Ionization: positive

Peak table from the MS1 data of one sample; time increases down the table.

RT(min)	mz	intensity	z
5.65	188.981	8.1e0	-
5.66	506.144	3.4e1	-
5.66	146.060	5.1e0	-
5.68	179.078	2.1e1	-
5.68	119.962	1.5e1	-
5.68	116.973	1.0e1	-
5.68	393.594	5.1e0	-
5.70	162.064	1.0e1	-
5.71	114.960	1.3e1	-
5.71	236.950	8.4e0	-
5.71	261.869	7.1e0	-
5.71	291.900	7.1e0	-
5.71	109.518	5.1e0	-
5.73	451.048	3.2e1	-
5.73	586.198	3.0e1	-
5.73	158.008	1.3e1	-
5.73	603.215	1.2e1	-
5.75	142.997	2.0e1	-
5.75	491.130	1.5e1	-
5.75	177.059	1.0e1	-
5.75	211.436	9.7e0	-
5.76	118.960	6.1e0	-
5.78	126.971	1.1e1	-
5.80	144.050	1.6e1	-
5.80	124.964	1.4e1	-
5.80	243.891	1.3e1	-
5.80	236.174	1.2e1	-
5.80	302.866	1.1e1	-
5.83	109.973	1.3e1	-
5.83	117.934	1.2e1	-
5.83	155.974	9.1e0	-
5.83	297.873	5.8e0	-
5.85	182.971	2.3e1	-
5.85	506.131	1.9e1	-
5.85	535.204	1.2e1	-
5.85	156.970	9.5e0	-
5.87	505.141	3.2e1	-
5.87	187.930	3.0e1	-
5.87	130.969	1.5e1	-
5.87	970.400	1.4e1	-
5.87	181.931	1.1e1	-
5.87	254.867	8.1e0	-
5.88	110.980	1.3e1	-
5.90	182.966	2.1e1	-
5.90	135.978	1.9e1	-
5.90	126.975	9.7e0	-
5.90	252.866	7.1e0	-
5.92	119.965	1.4e1	-
5.93	184.930	1.7e1	-
5.93	679.238	1.6e1	-
5.93	296.879	7.1e0	-
5.95	102.510	1.2e1	-
5.97	147.951	1.8e1	-
5.97	161.976	8.1e0	-
5.99	103.965	1.1e1	-
6.00	185.992	1.5e1	-
6.02	145.053	1.2e1	-
6.07	142.996	1.9e1	-
6.07	161.976	8.1e0	-
6.09	135.974	2.0e1	-
6.09	153.966	1.4e1	-
6.10	100.963	1.8e1	-
6.14	588.115	2.6e1	-
6.14	863.206	2.5e1	-
6.14	411.129	2.3e1	-
6.14	843.221	2.3e1	-
6.14	339.579	2.1e1	-
6.14	297.092	1.6e1	-
6.16	123.049	3.4e1	-
6.16	650.134	3.4e1	-
6.16	162.073	3.4e1	-
6.16	947.166	3.1e1	-
6.16	755.271	2.8e1	-
6.16	795.743	2.5e1	-
6.16	130.973	1.1e1	-
6.17	917.194	3.4e1	-
6.17	315.027	3.3e1	-
6.17	890.212	3.3e1	-
6.17	147.050	3.2e1	-
6.17	713.259	3.0e1	-
6.17	815.759	2.5e1	-
6.17	841.311	2.5e1	-
6.17	873.187	2.1e1	-
6.17	690.156	2.1e1	-
6.17	996.150	1.7e1	-
6.19	666.143	3.3e1	-
6.19	853.353	3.1e1	-
6.19	865.198	2.6e1	-
6.19	647.136	2.3e1	-
6.19	674.163	2.1e1	-
6.21	472.080	2.8e1	-
6.26	109.974	1.3e1	-
6.26	293.899	7.1e0	-
6.27	111.020	2.5e1	-
6.29	125.969	3.0e1	-
6.29	182.967	2.9e1	-
6.29	135.977	2.4e1	-
6.31	128.953	1.6e1	-
6.33	119.963	1.7e1	-
6.33	110.978	9.1e0	-
